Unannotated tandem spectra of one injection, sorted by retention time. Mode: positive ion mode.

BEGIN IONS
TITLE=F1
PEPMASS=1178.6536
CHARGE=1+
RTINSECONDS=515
299.061 11
237.079 5
207.087 6
181.071 4
147.101 29
147.047 7
104.080 5
103.076 100
89.060 4
END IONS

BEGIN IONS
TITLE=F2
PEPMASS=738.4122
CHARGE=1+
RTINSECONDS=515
738.412 6
237.079 8
226.043 4
225.043 25
191.073 5
147.101 25
147.047 11
104.079 5
103.076 100
91.058 6
89.060 7
END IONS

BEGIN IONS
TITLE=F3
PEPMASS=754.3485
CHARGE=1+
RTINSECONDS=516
374.080 5
373.080 14
357.068 13
356.070 37
355.070 100
309.278 6
303.020 7
286.010 12
285.009 47
268.978 8
147.101 13
133.086 5
103.076 51
91.058 45
89.060 8
END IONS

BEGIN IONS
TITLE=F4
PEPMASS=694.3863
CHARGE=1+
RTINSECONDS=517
694.385 6
255.090 5
251.113 4
237.079 10
226.043 4
225.043 25
207.086 5
191.073 5
159.102 4
147.101 28
147.047 10
104.080 5
103.076 100
89.060 5
END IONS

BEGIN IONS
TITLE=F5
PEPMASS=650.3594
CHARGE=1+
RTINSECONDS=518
281.105 5
255.090 5
251.112 4
237.079 12
225.043 19
207.087 7
181.071 4
147.101 26
104.079 5
103.076 100
END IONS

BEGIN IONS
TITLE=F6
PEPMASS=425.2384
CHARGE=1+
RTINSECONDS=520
225.043 4
207.087 15
181.071 23
167.055 7
163.061 7
147.102 14
104.079 5
103.076 100
END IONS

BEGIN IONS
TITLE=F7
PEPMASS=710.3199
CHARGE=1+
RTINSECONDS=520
374.080 5
373.080 13
357.068 12
356.070 38
355.070 100
310.282 7
309.278 34
303.020 7
286.010 12
285.009 48
268.978 8
147.101 15
133.086 5
103.076 54
91.058 46
89.060 8
END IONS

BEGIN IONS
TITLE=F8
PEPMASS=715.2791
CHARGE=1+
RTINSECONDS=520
715.280 100
359.067 1
299.062 1
225.042 1
147.101 7
147.047 4
145.067 1
133.086 2
104.079 1
103.076 28
95.016 3
91.058 2
89.060 4
87.045 1
END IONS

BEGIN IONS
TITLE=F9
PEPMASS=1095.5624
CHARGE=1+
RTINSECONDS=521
1095.559 100
225.045 1
147.103 6
147.049 2
104.079 3
103.076 26
95.016 2
89.061 2
87.045 1
END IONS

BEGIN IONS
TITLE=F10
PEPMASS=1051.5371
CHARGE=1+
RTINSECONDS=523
1051.532 100
147.101 5
147.049 1
133.088 1
104.079 2
103.076 26
95.017 2
89.060 2
END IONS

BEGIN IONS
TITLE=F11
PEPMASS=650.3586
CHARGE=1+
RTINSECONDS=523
356.070 4
309.278 8
281.105 5
255.090 5
237.079 10
225.043 17
207.087 5
147.102 27
147.047 5
104.080 5
103.076 100
91.058 10
89.060 7
END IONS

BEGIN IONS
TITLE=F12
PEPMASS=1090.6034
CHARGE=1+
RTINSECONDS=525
299.061 14
237.079 5
225.043 4
181.071 5
167.055 4
147.101 29
147.047 5
103.076 100
89.060 4
END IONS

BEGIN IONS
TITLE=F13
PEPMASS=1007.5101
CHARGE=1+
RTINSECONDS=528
1007.506 100
147.101 6
147.049 2
133.086 1
104.080 2
103.076 25
95.016 1
89.060 2
END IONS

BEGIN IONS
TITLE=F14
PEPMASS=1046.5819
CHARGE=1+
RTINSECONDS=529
299.061 14
237.079 4
181.071 4
147.101 26
147.047 5
104.080 5
103.076 100
END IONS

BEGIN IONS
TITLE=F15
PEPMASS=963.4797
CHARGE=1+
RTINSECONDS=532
963.480 100
147.102 7
147.047 2
133.086 2
104.079 2
103.076 33
95.016 2
89.060 3
END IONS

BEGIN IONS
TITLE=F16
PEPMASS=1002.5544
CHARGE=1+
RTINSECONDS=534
385.116 4
299.061 16
237.079 4
225.043 4
181.071 5
167.055 4
147.101 21
147.047 5
104.079 5
103.076 100
89.060 6
END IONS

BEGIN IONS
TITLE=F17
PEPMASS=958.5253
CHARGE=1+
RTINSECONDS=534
299.061 11
237.079 5
181.071 4
147.101 25
104.079 4
103.076 100
END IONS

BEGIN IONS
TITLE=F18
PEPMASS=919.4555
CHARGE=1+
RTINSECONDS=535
919.454 100
147.101 7
147.047 2
133.086 2
104.079 2
103.076 33
95.016 2
89.060 3
END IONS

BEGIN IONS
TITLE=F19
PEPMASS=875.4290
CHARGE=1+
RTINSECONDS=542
875.429 84
225.043 5
147.101 20
147.047 8
133.086 5
104.079 4
103.076 100
95.016 7
91.058 4
89.060 11
END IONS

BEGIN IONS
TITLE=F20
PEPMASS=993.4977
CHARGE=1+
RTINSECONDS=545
993.491 100
225.042 2
147.102 9
147.047 2
133.086 2
104.079 3
103.076 41
95.016 2
89.060 5
87.045 2
END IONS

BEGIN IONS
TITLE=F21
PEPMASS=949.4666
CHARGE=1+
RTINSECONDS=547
949.465 100
147.102 5
147.047 1
133.086 1
104.079 1
103.076 23
95.016 1
91.058 1
89.060 3
END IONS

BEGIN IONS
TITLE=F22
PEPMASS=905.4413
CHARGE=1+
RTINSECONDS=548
905.440 100
225.043 1
147.101 6
147.047 2
133.086 2
104.079 2
103.076 24
95.016 1
89.060 2
END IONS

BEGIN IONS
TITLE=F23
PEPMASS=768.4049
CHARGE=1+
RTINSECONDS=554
768.402 4
311.097 4
299.061 13
237.079 6
225.043 5
167.055 13
147.101 27
147.047 9
104.079 5
103.076 100
89.060 5
END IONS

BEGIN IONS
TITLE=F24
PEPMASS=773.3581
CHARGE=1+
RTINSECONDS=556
773.360 100
491.281 1
299.061 1
225.043 1
167.055 1
147.101 4
147.047 2
145.068 1
133.086 1
104.079 1
103.076 17
95.016 1
91.058 1
89.060 2
87.044 1
END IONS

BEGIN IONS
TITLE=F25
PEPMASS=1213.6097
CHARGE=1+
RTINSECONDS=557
1213.604 100
148.106 3
147.101 12
147.048 3
104.079 6
103.076 59
89.060 5
END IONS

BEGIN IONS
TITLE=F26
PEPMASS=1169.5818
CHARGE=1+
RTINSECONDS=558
1169.578 100
309.279 4
255.232 4
147.104 11
147.049 2
133.088 2
104.080 3
103.076 41
95.017 2
89.061 3
END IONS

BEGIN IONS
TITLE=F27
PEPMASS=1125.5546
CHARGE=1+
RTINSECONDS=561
1125.552 100
309.279 5
255.231 6
147.103 8
147.049 2
104.080 3
103.076 34
95.017 2
89.060 3
END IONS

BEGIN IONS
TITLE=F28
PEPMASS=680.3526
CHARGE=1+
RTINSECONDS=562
311.097 7
299.061 8
237.079 10
225.043 5
207.087 7
181.071 4
167.055 10
147.101 29
104.079 5
103.076 100
END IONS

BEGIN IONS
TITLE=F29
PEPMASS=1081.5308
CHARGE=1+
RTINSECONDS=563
1081.525 100
309.279 2
255.231 2
147.103 7
147.049 2
104.079 3
103.076 35
95.016 2
89.060 3
END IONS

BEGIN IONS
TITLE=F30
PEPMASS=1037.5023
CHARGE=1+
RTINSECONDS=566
1037.499 100
147.102 11
147.047 3
133.086 2
104.079 3
103.076 47
95.016 2
89.060 4
END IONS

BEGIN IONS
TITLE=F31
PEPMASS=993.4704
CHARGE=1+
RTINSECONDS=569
993.472 100
225.042 3
147.101 14
147.047 4
133.086 3
104.079 4
103.076 64
95.016 4
89.060 6
87.045 3
END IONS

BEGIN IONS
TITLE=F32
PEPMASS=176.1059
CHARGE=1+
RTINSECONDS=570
176.106 73
161.082 10
153.090 7
149.082 5
137.082 8
136.086 13
136.074 9
135.079 100
134.071 50
122.071 5
120.056 8
110.072 7
108.068 9
95.061 24
94.053 14
93.045 8
83.061 5
82.053 41
END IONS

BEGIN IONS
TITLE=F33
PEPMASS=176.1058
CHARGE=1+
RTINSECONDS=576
176.106 67
161.082 9
153.089 7
149.082 4
137.082 6
136.086 12
136.074 8
135.079 100
134.071 51
120.056 7
110.072 6
108.068 9
95.061 22
94.053 14
93.045 7
83.061 5
82.053 37
END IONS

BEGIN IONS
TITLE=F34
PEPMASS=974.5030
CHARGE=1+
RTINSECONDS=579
299.061 11
239.095 18
167.055 9
147.101 28
147.047 9
133.086 5
117.091 4
104.079 5
103.076 100
95.016 4
91.058 6
89.060 9
87.045 5
END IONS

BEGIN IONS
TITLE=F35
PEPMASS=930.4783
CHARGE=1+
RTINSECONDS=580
930.475 4
299.061 10
239.095 15
191.073 4
167.055 6
147.101 23
147.047 10
133.086 4
104.079 5
103.076 100
91.058 5
89.060 7
END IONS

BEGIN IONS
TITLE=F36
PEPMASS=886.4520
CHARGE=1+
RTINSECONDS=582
299.061 10
239.095 15
237.079 5
225.043 4
167.055 7
147.101 24
147.047 11
104.079 4
103.076 100
91.058 5
89.060 7
END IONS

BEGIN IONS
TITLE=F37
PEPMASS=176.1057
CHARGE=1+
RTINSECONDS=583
176.106 67
161.082 9
153.089 7
149.082 5
137.082 7
136.086 13
136.074 8
135.079 100
134.071 50
122.071 4
120.056 7
110.072 6
108.068 9
95.061 22
94.053 13
93.045 8
82.053 36
END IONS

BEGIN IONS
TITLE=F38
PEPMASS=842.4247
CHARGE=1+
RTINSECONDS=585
299.061 10
239.095 14
237.079 6
225.043 4
167.055 6
147.101 27
147.047 9
104.079 5
103.076 100
91.058 4
89.060 4
END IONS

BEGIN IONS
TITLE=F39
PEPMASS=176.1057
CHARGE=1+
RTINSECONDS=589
176.106 69
161.082 8
153.089 7
137.082 5
136.085 10
136.074 6
135.079 100
134.071 48
120.056 6
110.072 4
108.068 9
95.061 21
94.053 13
93.045 7
83.061 4
82.053 35
END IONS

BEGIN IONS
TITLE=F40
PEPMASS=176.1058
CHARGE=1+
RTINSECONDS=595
176.106 66
161.082 8
153.089 7
149.082 4
137.082 5
136.085 10
136.074 6
135.079 100
134.071 51
120.056 6
110.072 5
108.068 8
95.061 20
94.053 13
93.045 7
82.053 33
END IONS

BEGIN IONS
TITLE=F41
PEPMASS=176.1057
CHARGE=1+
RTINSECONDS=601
176.106 68
161.082 9
153.089 6
137.082 4
136.085 9
136.074 6
135.079 100
134.071 52
120.056 6
110.071 4
108.068 9
95.061 21
94.053 14
93.045 7
82.053 37
END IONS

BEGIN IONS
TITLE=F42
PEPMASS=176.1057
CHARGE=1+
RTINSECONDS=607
176.106 62
161.082 8
153.089 6
137.082 5
136.085 10
136.074 6
135.079 100
134.071 47
120.056 5
110.072 4
108.068 8
95.061 17
94.053 13
93.045 6
82.053 30
END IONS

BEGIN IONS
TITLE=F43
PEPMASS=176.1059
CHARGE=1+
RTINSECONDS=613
176.106 67
161.082 9
153.089 7
137.082 4
136.085 9
136.074 5
135.079 100
134.071 46
120.056 6
110.072 4
108.068 9
95.061 19
94.053 13
93.045 6
82.053 36
END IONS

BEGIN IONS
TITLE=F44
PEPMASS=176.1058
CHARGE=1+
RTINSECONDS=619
176.106 65
161.082 9
153.089 7
149.082 4
137.082 5
136.085 10
136.074 7
135.079 100
134.071 49
120.056 6
110.072 5
108.068 9
95.061 21
94.053 14
93.045 7
82.053 35
END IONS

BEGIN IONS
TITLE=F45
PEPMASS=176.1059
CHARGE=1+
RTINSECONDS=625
176.106 68
161.082 9
153.089 6
137.082 5
136.085 9
136.074 5
135.079 100
134.071 51
120.056 7
110.071 5
108.068 10
95.061 21
94.053 15
93.045 8
82.053 40
END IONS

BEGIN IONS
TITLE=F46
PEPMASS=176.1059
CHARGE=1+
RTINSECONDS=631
176.106 72
161.082 8
153.089 7
137.082 4
136.085 9
136.074 5
135.079 100
134.071 48
120.056 6
108.068 9
95.061 20
94.053 13
93.045 7
82.053 37
END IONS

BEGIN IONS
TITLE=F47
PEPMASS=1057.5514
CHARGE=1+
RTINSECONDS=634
225.043 5
147.103 21
147.048 4
133.086 5
104.079 5
103.076 100
95.016 5
91.059 5
89.061 11
87.045 4
END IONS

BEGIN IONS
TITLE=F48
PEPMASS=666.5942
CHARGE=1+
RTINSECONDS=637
644.590 9
643.586 14
392.307 6
391.305 17
172.017 10
171.014 100
155.019 23
153.005 10
103.076 6
END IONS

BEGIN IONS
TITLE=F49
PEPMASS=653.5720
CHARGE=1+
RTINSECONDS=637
653.571 100
186.032 8
185.029 60
172.016 3
171.014 39
169.035 20
167.019 9
155.019 8
153.005 3
147.104 4
103.077 20
89.061 3
END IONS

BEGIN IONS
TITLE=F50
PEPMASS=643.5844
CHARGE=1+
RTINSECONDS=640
392.313 5
391.312 20
316.075 4
309.282 7
172.016 12
171.014 100
155.021 18
153.005 5
147.103 4
103.077 30
89.061 4
END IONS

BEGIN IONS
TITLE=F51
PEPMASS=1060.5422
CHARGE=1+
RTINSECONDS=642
299.066 4
147.101 18
147.049 5
104.080 4
103.076 100
91.059 5
89.061 7
END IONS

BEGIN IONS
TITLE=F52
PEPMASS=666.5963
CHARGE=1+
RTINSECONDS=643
644.590 8
643.587 11
392.308 5
391.305 16
172.016 10
171.014 100
155.019 21
153.003 9
103.076 6
END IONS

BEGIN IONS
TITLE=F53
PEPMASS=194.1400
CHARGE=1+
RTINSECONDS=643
194.143 65
177.113 71
153.115 43
152.120 22
151.100 34
150.103 21
149.084 47
138.102 25
137.109 21
136.087 100
124.088 25
123.067 24
122.071 22
112.087 85
111.093 59
110.072 48
109.076 28
98.072 19
97.076 27
95.062 21
85.076 33
83.062 23
END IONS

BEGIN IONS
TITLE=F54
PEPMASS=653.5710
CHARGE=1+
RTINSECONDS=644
653.571 100
186.033 8
185.029 60
171.014 31
169.035 15
167.021 10
155.019 7
153.004 2
103.076 14
END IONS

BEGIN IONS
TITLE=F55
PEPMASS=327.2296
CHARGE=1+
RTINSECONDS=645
327.229 100
158.966 3
151.099 1
112.088 2
110.073 2
103.077 1
97.077 1
90.977 23
END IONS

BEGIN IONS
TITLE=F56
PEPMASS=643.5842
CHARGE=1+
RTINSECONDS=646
392.314 5
391.306 22
373.238 12
327.230 6
225.045 4
172.016 12
171.014 100
155.019 26
153.004 10
147.103 4
103.076 41
END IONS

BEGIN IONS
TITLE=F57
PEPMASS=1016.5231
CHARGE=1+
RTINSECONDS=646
451.260 5
225.046 4
147.101 20
133.087 4
104.080 5
103.076 100
95.017 5
89.061 7
END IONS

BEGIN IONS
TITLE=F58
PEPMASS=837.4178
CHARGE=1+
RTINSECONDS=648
837.425 27
811.814 5
811.623 8
811.216 8
811.005 4
430.920 8
363.205 4
362.932 9
294.941 6
226.951 54
158.966 23
147.101 18
103.076 100
90.977 21
89.061 9
END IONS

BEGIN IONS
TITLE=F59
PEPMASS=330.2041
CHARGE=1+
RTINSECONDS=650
230.139 9
208.127 14
207.124 100
196.021 9
166.117 7
166.097 17
165.113 69
148.087 11
125.091 5
125.071 4
124.087 78
83.061 8
END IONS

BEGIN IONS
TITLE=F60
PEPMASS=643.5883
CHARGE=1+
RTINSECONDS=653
643.584 16
392.317 7
391.305 17
172.017 11
171.014 100
155.019 21
153.003 10
103.077 9
90.978 9
END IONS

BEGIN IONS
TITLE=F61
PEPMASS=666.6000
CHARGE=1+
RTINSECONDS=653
644.590 8
643.586 12
392.307 6
391.305 19
172.016 11
171.014 100
155.019 22
153.003 8
END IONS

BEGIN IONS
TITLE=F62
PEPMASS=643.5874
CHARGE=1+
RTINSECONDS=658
391.313 15
172.016 11
171.014 100
155.019 23
153.006 18
END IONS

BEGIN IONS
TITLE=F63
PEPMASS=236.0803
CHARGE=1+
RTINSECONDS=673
236.080 36
231.937 20
219.933 13
214.926 7
214.089 7
213.922 100
203.939 20
201.922 30
183.915 16
169.933 10
163.028 11
155.070 23
117.999 5
115.965 6
113.965 8
84.961 13
END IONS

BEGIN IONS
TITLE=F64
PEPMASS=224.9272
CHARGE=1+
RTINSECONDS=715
221.907 14
218.933 56
217.893 10
216.894 19
208.947 51
208.929 14
203.941 100
202.046 9
200.922 58
185.931 14
181.954 49
181.939 9
181.922 11
163.943 69
155.977 16
146.963 11
133.971 12
131.976 11
128.952 16
113.965 38
84.961 48
END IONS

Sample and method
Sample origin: Homo sapiens
Mass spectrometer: Q Exactive
Preparation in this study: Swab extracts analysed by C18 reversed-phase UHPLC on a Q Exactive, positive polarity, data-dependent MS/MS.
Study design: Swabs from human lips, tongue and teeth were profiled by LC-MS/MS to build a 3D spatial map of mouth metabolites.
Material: mouth swab
Method: C18 RP-UHPLC, Q Exactive, positive mode
Title: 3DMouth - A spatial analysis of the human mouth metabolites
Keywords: Human, Swab, Mouth, Teeth
